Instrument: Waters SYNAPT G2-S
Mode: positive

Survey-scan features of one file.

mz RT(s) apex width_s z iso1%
638.571 745 1.8e3 43 - -
612.504 745 1.6e3 17 - -
661.488 747 2.5e3 29 - -
394.301 749 2.0e3 96 - -
296.294 749 1.5e3 19 - -
1101.733 752 2.1e3 23 - -
641.590 754 1.7e3 34 - -
494.566 754 1.5e3 11 - -
722.506 756 2.3e3 40 - -
592.927 756 2.0e3 25 - -
460.279 756 1.6e3 25 - -
563.466 758 2.1e3 40 - -
760.579 758 2.0e3 12 - -
667.916 758 1.9e3 40 - -
106.037 758 1.7e3 23 - -
677.474 760 2.2e3 45 - -
614.485 760 2.2e3 17 - -
195.149 760 1.9e3 32 - -
1041.632 760 1.8e3 8 - -
836.590 762 2.4e3 14 - -
667.451 762 2.3e3 26 - -
662.462 762 1.9e3 32 - -
1008.609 762 1.9e3 38 - -
242.284 762 1.4e3 23 - -
483.371 764 2.6e3 53 - -
602.524 764 2.4e3 10 - -
596.509 764 1.9e3 36 - -
233.079 764 1.8e3 34 - -
673.482 766 2.9e3 27 - -
603.440 766 2.1e3 16 - -
560.503 766 2.0e3 19 - -
929.669 766 1.9e3 32 - -
516.302 766 1.7e3 34 - -
240.171 766 1.7e3 25 - -
577.367 768 2.6e3 43 - -
465.338 768 2.3e3 29 - -
97.076 768 1.6e3 23 - -
321.132 768 1.5e3 9 - -
676.421 771 2.6e3 72 - -
494.566 771 1.8e3 17 - -
719.450 777 2.9e3 11 - -
622.448 777 1.9e3 27 - -
499.276 777 1.8e3 27 - -
785.485 777 1.8e3 14 - -
692.493 779 2.2e3 19 - -
535.336 781 1.9e3 16 - -
766.531 781 1.9e3 16 - -
760.467 781 1.8e3 19 - -
610.384 783 1.6e3 16 - -
543.339 785 1.9e3 23 - -
1057.709 785 1.8e3 29 - -
